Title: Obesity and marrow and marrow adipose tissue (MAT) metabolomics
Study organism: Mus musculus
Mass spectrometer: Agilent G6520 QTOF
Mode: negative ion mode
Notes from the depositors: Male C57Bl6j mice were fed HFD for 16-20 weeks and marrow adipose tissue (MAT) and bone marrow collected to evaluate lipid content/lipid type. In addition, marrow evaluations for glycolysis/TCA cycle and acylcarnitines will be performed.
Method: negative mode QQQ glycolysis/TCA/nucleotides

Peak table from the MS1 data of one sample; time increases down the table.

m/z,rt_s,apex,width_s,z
326.0,75,3.3e2,7,-
261.0,76,7.9e2,4,-
274.0,76,7.3e2,12,-
586.3,76,4.2e2,13,-
259.9,76,4.1e2,26,-
311.2,77,6.6e2,9,-
181.0,79,3.8e2,7,-
293.2,80,4.5e2,41,-
130.1,80,3.4e2,7,-
488.3,80,3.2e2,22,-
297.1,80,2.9e2,17,-
472.2,81,2.6e2,10,-
171.1,82,5.4e2,35,-
352.9,82,3.2e2,6,-
311.1,83,6.2e2,4,-
277.0,83,3.5e2,9,-
261.0,87,7.5e2,16,-
285.1,87,4.5e2,52,-
331.0,87,4.3e2,60,-
131.0,89,5.4e2,18,-
417.3,91,6.5e2,6,-
533.3,91,3.0e2,5,-
771.4,91,2.6e2,8,-
527.2,92,7.5e2,8,-
493.2,92,7.0e2,8,-
471.2,92,5.6e2,7,-
521.2,92,4.5e2,10,-
425.1,93,4.1e2,9,-
481.1,93,3.9e2,11,-
505.3,94,8.4e2,5,-
499.2,94,6.0e2,6,-
539.2,94,5.9e2,13,-
439.2,94,5.1e2,4,-
329.1,95,7.1e2,6,-
445.2,96,7.0e2,7,-
317.1,96,6.3e2,4,-
450.1,96,3.0e2,9,-
431.1,97,6.7e2,11,-
403.0,97,6.6e2,10,-
372.1,97,6.3e2,9,-
377.1,97,5.6e2,16,-
360.1,97,5.5e2,17,-
291.1,97,5.0e2,8,-
209.1,97,2.5e2,5,-
248.0,98,9.9e2,10,-
366.9,98,9.7e2,11,-
346.9,98,8.6e2,14,-
341.0,98,7.3e2,9,-
304.1,98,5.7e2,13,-
335.9,98,4.7e2,14,-
374.1,98,4.4e2,12,-
397.9,98,3.9e2,7,-
347.1,99,9.4e2,7,-
329.1,99,9.2e2,5,-
316.1,99,8.8e2,10,-
253.0,99,7.9e2,9,-
288.1,99,7.4e2,10,-
261.1,99,7.2e2,11,-
330.1,99,6.4e2,5,-
390.1,99,6.3e2,7,-
253.2,99,5.8e2,20,-
402.2,99,4.1e2,13,-
432.2,99,3.5e2,7,-
416.2,99,3.3e2,14,-
754.4,99,3.3e2,8,-
422.1,99,3.3e2,9,-
504.3,100,1.0e3,10,-
389.1,100,9.2e2,12,1
276.1,100,7.8e2,9,-
460.2,100,7.4e2,15,-
664.3,100,7.2e2,23,-
372.1,100,6.9e2,6,-
418.2,100,6.6e2,17,-
293.9,100,5.4e2,9,-
367.1,100,5.3e2,8,-
289.1,100,5.0e2,29,-
684.3,100,4.8e2,15,-
275.1,100,4.7e2,9,-
343.1,100,4.1e2,5,-
352.9,100,4.0e2,8,-
435.2,100,3.3e2,9,-
405.0,100,2.9e2,8,-
332.1,100,2.8e2,5,-
462.3,101,9.2e2,16,-
446.2,101,7.2e2,25,-
370.9,101,7.0e2,13,-
514.3,101,6.9e2,26,-
484.2,101,5.8e2,33,-
294.9,101,5.4e2,9,-
477.3,101,5.3e2,7,-
177.0,101,4.9e2,16,-
306.1,101,4.6e2,14,-
434.2,101,3.9e2,23,-
333.0,101,3.9e2,14,-
357.0,101,3.0e2,12,-
516.3,102,8.5e2,18,-
500.2,102,6.8e2,43,-
358.2,102,5.6e2,21,-
141.0,102,4.9e2,8,-
638.3,102,4.6e2,30,-
361.2,102,4.2e2,6,-
636.3,102,4.1e2,32,-
334.1,102,3.9e2,9,-
682.3,102,3.5e2,15,-
811.4,102,3.1e2,12,-
404.2,102,2.8e2,6,-
727.4,103,9.9e2,24,-
407.3,103,9.6e2,10,-
713.3,103,9.1e2,21,1
661.4,103,8.8e2,8,-
474.2,103,8.0e2,19,-
419.2,103,7.9e2,9,-
739.4,103,7.1e2,22,-
789.4,103,6.9e2,16,-
771.4,103,6.3e2,23,-
546.3,103,6.3e2,42,-
464.2,103,6.2e2,23,-
787.4,103,6.1e2,14,-
468.2,103,5.6e2,31,-
660.3,103,5.4e2,36,-
556.3,103,5.3e2,27,-
476.3,103,5.1e2,26,-
656.3,103,4.9e2,31,-
730.4,103,4.9e2,24,-
666.3,103,4.7e2,24,-
698.3,103,4.6e2,19,-
680.3,103,4.6e2,24,-
548.3,103,4.5e2,24,-
716.3,103,4.5e2,25,-
572.3,103,4.4e2,39,-
612.3,103,4.4e2,18,-
785.4,103,4.0e2,25,-
377.2,103,3.9e2,38,-
783.4,103,3.6e2,14,-
670.3,103,3.5e2,26,-
712.3,103,3.4e2,14,-
843.4,103,3.4e2,9,-
117.0,103,3.3e2,8,-
341.1,103,3.2e2,11,-
781.4,103,3.2e2,19,-
821.4,103,3.1e2,16,-
251.0,103,3.0e2,8,-
474.8,103,2.9e2,5,-
532.3,104,7.0e2,12,-
773.4,104,6.9e2,15,-
498.2,104,5.8e2,45,-
763.3,104,5.2e2,15,-
155.9,104,5.2e2,14,-
568.3,104,4.9e2,27,-
512.2,104,4.7e2,37,-
538.3,104,4.7e2,19,-
233.1,104,4.5e2,10,-
434.3,104,4.0e2,8,-
459.3,104,3.4e2,10,-
414.2,104,2.5e2,9,-
458.2,105,6.0e2,20,-
496.2,105,3.9e2,28,-
581.4,105,3.7e2,12,-
829.4,105,3.0e2,11,-
732.3,106,4.6e2,42,-
432.2,106,3.9e2,21,-
442.2,106,3.8e2,6,-
726.3,106,3.2e2,9,-
420.2,107,4.4e2,14,-
554.3,107,3.8e2,21,-
775.4,108,5.2e2,13,-
847.4,108,4.0e2,21,-
813.4,108,3.3e2,11,-
534.3,108,3.0e2,7,-
793.4,108,2.8e2,13,-
332.1,108,2.8e2,6,-
748.3,108,2.5e2,7,-
490.3,109,8.7e2,19,-
717.3,109,7.4e2,38,-
153.9,109,6.8e2,22,-
695.4,109,5.1e2,7,-
598.3,109,5.0e2,33,-
626.3,109,4.6e2,22,-
187.0,109,4.6e2,7,-
845.4,109,4.4e2,14,-
690.3,109,4.4e2,25,-
300.9,109,4.3e2,10,-
564.3,109,3.2e2,25,-
321.1,109,3.0e2,16,-
109.0,110,9.9e2,6,-
729.3,110,9.6e2,34,-
381.1,110,9.5e2,35,-
465.2,110,9.2e2,33,-
477.2,110,9.0e2,16,-
375.2,110,8.6e2,25,-
715.3,110,8.3e2,37,-
437.2,110,7.7e2,26,-
769.4,110,6.5e2,15,-
435.2,110,6.5e2,24,-
674.3,110,6.2e2,47,-
532.3,110,5.9e2,10,-
301.2,110,4.9e2,20,-
315.1,110,4.6e2,24,-
566.3,110,4.4e2,24,-
393.2,110,4.2e2,29,-
